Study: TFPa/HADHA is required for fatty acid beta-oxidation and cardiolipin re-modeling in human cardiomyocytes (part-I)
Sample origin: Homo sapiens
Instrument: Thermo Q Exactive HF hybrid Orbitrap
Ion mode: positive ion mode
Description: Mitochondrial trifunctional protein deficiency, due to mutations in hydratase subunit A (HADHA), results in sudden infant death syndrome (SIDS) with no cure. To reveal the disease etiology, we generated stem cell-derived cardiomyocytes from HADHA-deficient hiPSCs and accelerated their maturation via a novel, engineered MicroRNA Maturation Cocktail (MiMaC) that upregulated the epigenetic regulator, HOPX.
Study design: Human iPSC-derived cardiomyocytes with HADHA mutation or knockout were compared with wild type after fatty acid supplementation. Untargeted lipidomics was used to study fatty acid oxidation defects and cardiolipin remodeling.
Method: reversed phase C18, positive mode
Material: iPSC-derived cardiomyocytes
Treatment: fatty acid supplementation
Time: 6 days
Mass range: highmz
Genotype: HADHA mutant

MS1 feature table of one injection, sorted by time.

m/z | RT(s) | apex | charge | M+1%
1818.8899 | 277 | 1.3e5 | 1 | 113
1467.6078 | 277 | 1.2e5 | - | -
1812.3879 | 277 | 1.0e5 | 2 | 139
1914.8404 | 277 | 9.5e4 | - | -
1948.8131 | 277 | 8.0e4 | - | -
1407.3082 | 278 | 3.1e5 | - | -
1663.3179 | 278 | 2.3e5 | - | -
1446.0984 | 278 | 2.2e5 | - | -
1662.9793 | 278 | 2.1e5 | - | -
1896.8470 | 278 | 1.4e5 | 1 | 163
1452.6086 | 278 | 1.4e5 | - | -
1959.8201 | 278 | 4.2e4 | - | -
1406.9823 | 278 | 2.9e5 | - | -
1757.4232 | 278 | 2.8e5 | 2 | 155
1484.5945 | 278 | 2.6e5 | - | -
1663.6502 | 278 | 2.2e5 | - | -
1452.1072 | 278 | 1.9e5 | - | -
1793.3936 | 278 | 1.8e5 | 2 | 137
1488.5934 | 278 | 1.7e5 | - | -
1776.9032 | 278 | 1.7e5 | 2 | 201
1498.1243 | 278 | 1.7e5 | - | -
1898.1707 | 278 | 1.4e5 | - | -
1407.4064 | 278 | 1.4e5 | - | -
1784.3988 | 278 | 1.3e5 | 2 | 180
1860.8912 | 278 | 1.2e5 | - | -
1841.3757 | 278 | 1.2e5 | - | -
1437.6149 | 278 | 1.2e5 | 2 | 138
1882.8773 | 278 | 1.2e5 | 1 | 161
1682.2985 | 278 | 1.2e5 | - | -
1790.3844 | 278 | 1.0e5 | - | -
1917.1615 | 278 | 1.0e5 | - | -
1814.8927 | 278 | 1.0e5 | - | -
1797.8953 | 278 | 1.0e5 | 1 | 72
1945.8212 | 278 | 9.9e4 | - | -
1934.8216 | 278 | 8.9e4 | - | -
1493.1092 | 279 | 2.5e5 | 1 | 77
1441.6056 | 279 | 2.2e5 | - | -
1612.1119 | 279 | 2.2e5 | 1 | 81
1468.6111 | 279 | 2.1e5 | 2 | 218
1470.6035 | 279 | 2.0e5 | 2 | 142
1822.8855 | 279 | 1.9e5 | - | -
1496.1077 | 279 | 1.9e5 | - | -
1590.1355 | 279 | 1.8e5 | 1 | 93
1848.8916 | 279 | 1.7e5 | 2 | 124
1833.3784 | 279 | 1.7e5 | 1 | 71
1848.3852 | 279 | 1.6e5 | 1 | 128
1463.6036 | 279 | 1.4e5 | - | -
1858.3784 | 279 | 1.3e5 | 2 | 118
1898.3611 | 279 | 1.2e5 | - | -
1834.8799 | 279 | 1.2e5 | 1 | 140
1915.8361 | 279 | 1.2e5 | 1 | 131
1976.8125 | 279 | 5.9e4 | - | -
1888.3702 | 279 | 5.5e4 | - | -
1895.8611 | 279 | 5.3e4 | - | -
1518.0999 | 279 | 2.5e5 | 2 | 139
1526.0981 | 279 | 1.9e5 | 1 | 75
1836.3815 | 279 | 1.7e5 | 1 | 76
1483.5933 | 279 | 1.6e5 | - | -
1486.5921 | 279 | 1.6e5 | 1 | 79
1520.6051 | 279 | 1.5e5 | - | -
1493.5896 | 279 | 1.0e5 | 1 | 118
1448.6049 | 279 | 1.0e5 | - | -
1956.8296 | 279 | 1.0e5 | 1 | 118
1825.8833 | 279 | 9.1e4 | - | -
1881.8575 | 279 | 5.1e4 | - | -
1885.3714 | 279 | 3.9e4 | 2 | 182
1548.0927 | 280 | 1.7e5 | 1 | 121
1548.5824 | 280 | 1.2e5 | 2 | 165
1515.5920 | 280 | 1.2e5 | 2 | 204
1508.6113 | 280 | 1.1e5 | - | -
1544.0583 | 280 | 1.1e5 | 2 | 97
1531.6078 | 280 | 1.1e5 | 1 | 92
1900.8560 | 280 | 8.1e4 | - | -
1868.8656 | 280 | 7.7e4 | 2 | 210
1877.8648 | 280 | 7.3e4 | - | -
1499.5817 | 280 | 7.2e4 | - | -
1498.5874 | 280 | 6.2e4 | 2 | 177
1513.5745 | 280 | 5.9e4 | - | -
1534.5816 | 280 | 5.5e4 | - | -
1542.0556 | 280 | 1.7e5 | - | -
1603.0724 | 280 | 1.1e5 | - | -
1558.0725 | 280 | 1.0e5 | - | -
1583.0493 | 280 | 7.7e4 | - | -
1565.5651 | 280 | 6.2e4 | - | -
1506.5862 | 280 | 5.8e4 | - | -
1570.5738 | 280 | 5.3e4 | 1 | 87
1605.0698 | 280 | 5.0e4 | - | -
1946.8388 | 280 | 4.2e4 | - | -
1528.0891 | 280 | 8.3e4 | - | -
1574.0654 | 280 | 7.9e4 | - | -
1889.8603 | 280 | 5.6e4 | - | -
1577.5569 | 280 | 5.3e4 | 2 | 153
1550.5748 | 280 | 5.2e4 | - | -
1886.8644 | 280 | 4.9e4 | - | -
1524.5795 | 280 | 4.7e4 | - | -
1891.8611 | 280 | 4.2e4 | - | -
1680.0441 | 280 | 4.2e4 | 1 | 96
1919.8684 | 280 | 3.6e4 | - | -
1536.0839 | 280 | 2.8e5 | 1 | 77
1520.0941 | 280 | 2.5e5 | 1 | 85
1511.0526 | 280 | 2.1e5 | - | -
1561.0900 | 280 | 1.5e5 | - | -
1546.1008 | 280 | 1.4e5 | 1 | 104
1575.0593 | 280 | 1.4e5 | 1 | 95
1634.0922 | 280 | 1.2e5 | - | -
1585.0848 | 280 | 1.1e5 | - | -
1626.0730 | 280 | 1.1e5 | - | -
1584.0900 | 280 | 1.0e5 | 1 | 80
1569.0808 | 280 | 1.0e5 | 1 | 112
1647.0512 | 280 | 9.6e4 | - | -
1541.0402 | 280 | 9.0e4 | - | -
1595.0710 | 280 | 8.2e4 | - | -
1581.0500 | 280 | 7.6e4 | - | -
1562.5776 | 280 | 7.5e4 | 1 | 63
1620.0557 | 280 | 7.1e4 | - | -
1263.7550 | 280 | 6.5e4 | - | -
1912.8727 | 280 | 5.8e4 | - | -
1597.0410 | 280 | 5.6e4 | 1 | 139
1958.8428 | 280 | 5.5e4 | - | -
1559.5781 | 280 | 5.3e4 | - | -
1926.8575 | 280 | 5.2e4 | - | -
1512.5775 | 280 | 5.1e4 | - | -
1939.8471 | 280 | 5.1e4 | - | -
1901.8666 | 280 | 4.9e4 | - | -
1609.5674 | 280 | 4.8e4 | - | -
1951.8484 | 280 | 4.7e4 | - | -
1941.8425 | 280 | 4.7e4 | - | -
1587.5638 | 280 | 4.6e4 | - | -
1974.8449 | 280 | 4.5e4 | - | -
1963.8474 | 280 | 4.5e4 | - | -
1884.8741 | 280 | 4.5e4 | - | -
1668.0174 | 280 | 4.4e4 | 1 | 139
1976.8356 | 280 | 4.2e4 | - | -
1928.8601 | 280 | 4.2e4 | 1 | 113
1990.8360 | 280 | 4.2e4 | - | -
1595.5514 | 280 | 3.8e4 | 2 | 159
1993.8334 | 280 | 3.7e4 | - | -
1432.0895 | 281 | 3.1e5 | - | -
1295.7837 | 281 | 1.2e5 | 1 | 72
1591.0385 | 281 | 1.1e5 | 1 | 81
1564.0212 | 281 | 6.1e4 | - | -
1646.0226 | 281 | 5.3e4 | - | -
1656.0480 | 281 | 5.3e4 | - | -
1672.0516 | 281 | 5.1e4 | - | -
1954.8459 | 281 | 4.8e4 | - | -
1948.8617 | 281 | 4.2e4 | - | -
1971.8382 | 281 | 4.2e4 | - | -
1908.8721 | 281 | 4.1e4 | 1 | 105
1583.5610 | 281 | 3.6e4 | - | -
1997.8226 | 281 | 3.3e4 | - | -
1960.8460 | 281 | 3.3e4 | 1 | 125
1612.0079 | 281 | 5.6e4 | 1 | 94
1661.0766 | 281 | 5.6e4 | 1 | 152
1613.5527 | 281 | 4.2e4 | - | -
1606.0254 | 281 | 4.5e4 | 1 | 87
1992.8293 | 281 | 3.3e4 | - | -
1633.0647 | 281 | 5.5e4 | - | -
1297.7944 | 281 | 4.0e4 | - | -
1593.5623 | 281 | 3.6e4 | - | -
1534.0816 | 282 | 2.8e5 | 1 | 93
1492.0274 | 282 | 1.6e5 | 1 | 87
1551.0555 | 282 | 1.0e5 | 1 | 91
1503.0594 | 282 | 1.0e5 | 1 | 98
1589.0357 | 282 | 9.9e4 | 1 | 97
1525.0483 | 282 | 8.5e4 | - | -
1689.1062 | 282 | 6.3e4 | - | -
1526.0303 | 282 | 6.2e4 | 1 | 76
1706.0589 | 282 | 4.9e4 | - | -
1965.8598 | 282 | 4.4e4 | - | -
1615.5589 | 282 | 4.3e4 | - | -
1588.1336 | 282 | 2.3e5 | 1 | 79
1510.0742 | 282 | 2.3e5 | 1 | 93
1665.0938 | 282 | 1.5e5 | 1 | 78
1567.0646 | 282 | 1.4e5 | 1 | 100
1529.0750 | 282 | 1.3e5 | 1 | 87
1548.0974 | 282 | 1.2e5 | - | -
1273.8044 | 282 | 1.0e5 | 1 | 68
1687.0762 | 282 | 9.8e4 | 1 | 112
1458.1067 | 282 | 9.6e4 | - | -
1518.0632 | 282 | 8.2e4 | 1 | 66
1572.1099 | 282 | 8.1e4 | - | -
1446.0557 | 282 | 7.9e4 | 1 | 100
1699.0854 | 282 | 7.8e4 | - | -
1695.0357 | 282 | 7.2e4 | 1 | 110
1716.1034 | 282 | 6.9e4 | - | -
1579.0713 | 282 | 6.7e4 | - | -
1632.0571 | 282 | 6.4e4 | - | -
1664.0919 | 282 | 5.9e4 | - | -
1637.5552 | 282 | 5.7e4 | 1 | 85
1536.5677 | 282 | 5.2e4 | - | -
1233.7910 | 282 | 5.0e4 | 1 | 90
1713.0809 | 282 | 4.9e4 | - | -
1588.5677 | 282 | 4.8e4 | - | -
1558.1171 | 282 | 4.7e4 | - | -
1641.5398 | 282 | 4.7e4 | 1 | 78
1573.5763 | 282 | 4.6e4 | - | -
1917.8699 | 282 | 4.6e4 | - | -
1683.0550 | 282 | 4.6e4 | - | -
1604.5554 | 282 | 4.4e4 | - | -
1737.0871 | 282 | 4.1e4 | 1 | 86
1670.0152 | 282 | 4.1e4 | - | -
1694.0183 | 282 | 4.0e4 | - | -
1613.5652 | 282 | 3.9e4 | - | -
1634.5638 | 282 | 3.7e4 | - | -
1212.2724 | 282 | 3.7e4 | 2 | 100
1424.0638 | 282 | 3.5e4 | - | -
1236.7878 | 282 | 3.4e4 | - | -
1643.0988 | 283 | 1.3e5 | 1 | 90
1693.1147 | 283 | 1.1e5 | - | -
1653.0949 | 283 | 1.0e5 | - | -
1619.1100 | 283 | 1.0e5 | - | -
1669.1229 | 283 | 7.9e4 | 1 | 108
1642.0747 | 283 | 7.1e4 | - | -
1604.0907 | 283 | 6.4e4 | - | -
1576.5580 | 283 | 5.9e4 | 1 | 68
1592.1422 | 283 | 4.8e4 | - | -
1621.0970 | 283 | 4.8e4 | - | -
1626.5624 | 283 | 4.7e4 | 1 | 93
1793.1563 | 283 | 4.6e4 | - | -
1601.5735 | 283 | 4.1e4 | - | -
1662.5680 | 283 | 4.0e4 | 1 | 137
1444.0865 | 283 | 3.9e4 | - | -
1652.5540 | 283 | 3.7e4 | 1 | 92
1666.5323 | 283 | 3.5e4 | - | -
1934.8664 | 283 | 3.4e4 | - | -
1624.5715 | 283 | 4.2e4 | - | -
1689.5536 | 283 | 4.1e4 | - | -
1659.0564 | 283 | 3.5e4 | - | -
1587.0396 | 283 | 2.1e5 | 1 | 75
1800.1343 | 283 | 9.3e4 | 1 | 106
1612.5568 | 283 | 4.7e4 | - | -
1703.0640 | 283 | 3.8e4 | - | -
1655.0785 | 283 | 3.6e4 | - | -
1565.0494 | 284 | 2.8e5 | 1 | 74
1496.1071 | 284 | 2.8e5 | 1 | 91
1542.0691 | 284 | 1.2e5 | - | -
1819.0916 | 284 | 9.5e4 | - | -
1484.1181 | 284 | 9.4e4 | - | -
1791.1492 | 284 | 7.2e4 | - | -
1631.0418 | 284 | 6.9e4 | - | -
1685.0916 | 284 | 6.5e4 | - | -
1840.0687 | 284 | 6.1e4 | 1 | 103
1550.0981 | 284 | 5.6e4 | - | -
1586.0474 | 284 | 5.1e4 | - | -
1259.2917 | 284 | 5.1e4 | 2 | 112
1234.2807 | 284 | 4.8e4 | - | -
1823.1256 | 284 | 4.4e4 | - | -
1284.7983 | 284 | 4.4e4 | 2 | 78
1428.0426 | 284 | 4.1e4 | 1 | 85
1256.7724 | 284 | 3.7e4 | - | -
1564.0358 | 284 | 4.8e4 | - | -
1768.5599 | 284 | 4.1e4 | - | -
1688.5585 | 284 | 3.5e4 | - | -
1791.0434 | 284 | 1.0e5 | 1 | 54
1671.0520 | 284 | 5.7e4 | - | -
1754.0544 | 284 | 4.6e4 | - | -
1704.0542 | 284 | 3.5e4 | 1 | 124
1704.5394 | 284 | 3.4e4 | 2 | 126
1768.0705 | 285 | 2.3e5 | 1 | 84
1742.1384 | 285 | 1.4e5 | 1 | 45
1439.8248 | 285 | 9.7e4 | 1 | 65
1498.0727 | 285 | 9.1e4 | 1 | 90
1559.0475 | 285 | 8.2e4 | - | -
1732.0548 | 285 | 5.8e4 | 1 | 73
1562.0925 | 285 | 5.3e4 | - | -
1325.2975 | 285 | 4.8e4 | - | -
1417.8420 | 285 | 4.6e4 | 1 | 77
1822.1138 | 285 | 4.6e4 | - | -
1599.0599 | 285 | 4.5e4 | - | -
1584.0558 | 285 | 4.5e4 | 1 | 110
1693.0096 | 285 | 4.1e4 | - | -
1742.5490 | 285 | 3.9e4 | 1 | 134
1645.0269 | 285 | 3.9e4 | 1 | 112
1720.5569 | 285 | 3.5e4 | 2 | 272
1605.0790 | 285 | 3.4e4 | 1 | 93
1336.7885 | 285 | 3.3e4 | - | -
1700.5584 | 285 | 3.3e4 | - | -
1694.0508 | 285 | 6.2e4 | - | -
1762.0486 | 285 | 5.6e4 | 1 | 91
1788.0406 | 285 | 3.8e4 | - | -
1630.0696 | 285 | 3.7e4 | - | -
1550.0831 | 285 | 3.5e4 | - | -
1256.7892 | 285 | 3.3e4 | 1 | 89
1623.0687 | 285 | 2.1e5 | 1 | 82
1717.0480 | 285 | 1.6e5 | 1 | 157
1740.0387 | 285 | 1.5e5 | - | -
1741.0159 | 285 | 1.1e5 | 1 | 58
1648.0769 | 285 | 9.3e4 | - | -
1631.0703 | 285 | 6.8e4 | - | -
1765.0423 | 285 | 5.5e4 | 1 | 89
1622.0592 | 285 | 5.2e4 | - | -
1640.1185 | 285 | 5.2e4 | - | -
1713.0359 | 285 | 4.7e4 | - | -
1684.0752 | 285 | 4.4e4 | - | -
1581.0263 | 285 | 4.2e4 | - | -
1205.7469 | 285 | 4.1e4 | - | -
1708.0795 | 285 | 4.1e4 | 1 | 84
1711.0052 | 285 | 3.9e4 | - | -
1733.9999 | 285 | 3.9e4 | 1 | 99
1706.5460 | 285 | 3.7e4 | 2 | 142
1683.5409 | 285 | 3.6e4 | - | -
1672.0840 | 285 | 2.7e5 | - | -
1695.0660 | 285 | 2.5e5 | - | -
1638.1077 | 285 | 1.6e5 | - | -
1573.0480 | 285 | 1.4e5 | 1 | 80
1560.0551 | 285 | 8.2e4 | 1 | 65
1441.0932 | 285 | 7.8e4 | - | -
1702.0987 | 285 | 7.3e4 | - | -
1744.0540 | 285 | 6.4e4 | - | -
1716.0434 | 285 | 5.3e4 | - | -
1310.2792 | 285 | 4.7e4 | 2 | 104
1597.0522 | 285 | 4.6e4 | - | -
1755.0462 | 285 | 4.5e4 | - | -
1226.8075 | 285 | 4.0e4 | 1 | 85
1732.5637 | 285 | 3.9e4 | 1 | 63
1740.5481 | 285 | 3.9e4 | - | -
1759.0191 | 285 | 3.8e4 | 1 | 78
1753.0096 | 285 | 3.8e4 | - | -
1729.5475 | 285 | 3.6e4 | 2 | 120
1799.9922 | 285 | 3.5e4 | 1 | 109
1289.7807 | 285 | 3.4e4 | - | -
1689.5654 | 285 | 3.4e4 | 1 | 77
1717.5400 | 285 | 4.1e4 | 1 | 117
1722.0931 | 286 | 1.1e5 | - | -
1739.0379 | 286 | 8.8e4 | - | -
1773.0978 | 286 | 7.1e4 | - | -
1590.0558 | 286 | 6.5e4 | - | -
1552.0396 | 286 | 4.1e4 | - | -
1525.0229 | 286 | 3.6e4 | 1 | 84
1591.0679 | 286 | 1.6e5 | 1 | 80
1613.0591 | 286 | 1.3e5 | 1 | 76
1767.0612 | 286 | 9.6e4 | - | -
1509.1296 | 286 | 9.1e4 | - | -
1639.0942 | 286 | 8.2e4 | 1 | 52
1761.0339 | 286 | 5.1e4 | - | -
1779.0397 | 286 | 4.0e4 | 1 | 98
1765.5444 | 286 | 3.9e4 | - | -
1784.0229 | 286 | 3.9e4 | - | -
1683.0684 | 286 | 3.8e4 | - | -
1790.0583 | 286 | 1.6e5 | - | -
1789.0463 | 286 | 5.4e4 | - | -
1272.2996 | 286 | 4.5e4 | 2 | 118
1701.5659 | 286 | 3.8e4 | 1 | 74
1737.0430 | 286 | 3.8e4 | - | -
1349.8041 | 286 | 3.6e4 | 2 | 123
1756.0518 | 286 | 3.5e4 | 1 | 157
1277.7764 | 286 | 3.5e4 | - | -
1324.2870 | 286 | 3.5e4 | 2 | 148
1745.0834 | 286 | 2.0e5 | - | -
1568.0852 | 286 | 1.5e5 | - | -
1657.0645 | 286 | 6.4e4 | 1 | 114
1771.0772 | 286 | 5.1e4 | - | -
1361.3004 | 286 | 4.9e4 | - | -
1781.5730 | 286 | 4.9e4 | - | -
1805.0756 | 286 | 4.8e4 | 1 | 83
1302.7803 | 286 | 4.1e4 | - | -
1327.2842 | 286 | 3.5e4 | - | -
1681.0862 | 286 | 3.3e4 | - | -
1663.0735 | 287 | 3.3e5 | 1 | 108
1569.0947 | 287 | 3.0e5 | 1 | 82
1840.0698 | 287 | 2.1e5 | 1 | 118
1486.0787 | 287 | 1.6e5 | 1 | 99
1741.1290 | 287 | 1.3e5 | - | -
1818.5823 | 287 | 9.0e4 | - | -
1793.5888 | 287 | 6.8e4 | - | -
1710.1028 | 287 | 6.7e4 | 1 | 103
1297.3073 | 287 | 6.6e4 | 2 | 177
1817.0701 | 287 | 6.0e4 | - | -
1834.0508 | 287 | 5.6e4 | 1 | 121
1294.7950 | 287 | 5.5e4 | - | -
1663.5780 | 287 | 5.4e4 | - | -
1209.3073 | 287 | 5.2e4 | - | -
1727.5693 | 287 | 4.9e4 | - | -
1361.8014 | 287 | 3.5e4 | - | -
1522.1218 | 287 | 2.5e5 | - | -
1807.5904 | 287 | 6.5e4 | - | -
1828.0430 | 287 | 6.4e4 | 1 | 92
1465.3137 | 287 | 5.9e4 | - | -
1727.1212 | 288 | 3.0e5 | 1 | 36
1534.1143 | 288 | 2.2e5 | 1 | 51
1812.0678 | 288 | 1.1e5 | 1 | 95
1461.1409 | 288 | 1.1e5 | 1 | 76
1688.1169 | 288 | 9.9e4 | 1 | 110
1720.1488 | 288 | 9.0e4 | - | -
1767.1507 | 288 | 3.4e5 | 1 | 111
1655.1229 | 288 | 6.6e4 | - | -
1822.1048 | 288 | 6.4e4 | - | -
1558.1222 | 288 | 5.4e4 | 1 | 96
1585.1345 | 289 | 9.1e4 | - | -
1271.7792 | 289 | 6.4e4 | - | -
1703.1032 | 289 | 5.7e4 | - | -
1615.1499 | 289 | 2.4e5 | - | -
1573.1400 | 289 | 1.8e5 | - | -
1817.1581 | 289 | 1.4e5 | - | -
1494.0718 | 289 | 1.1e5 | - | -
1553.1315 | 289 | 1.0e5 | - | -
1469.1142 | 289 | 8.9e4 | - | -
1511.1551 | 290 | 2.4e5 | - | -
1614.6054 | 290 | 1.8e5 | - | -
1495.0777 | 290 | 2.5e5 | - | -
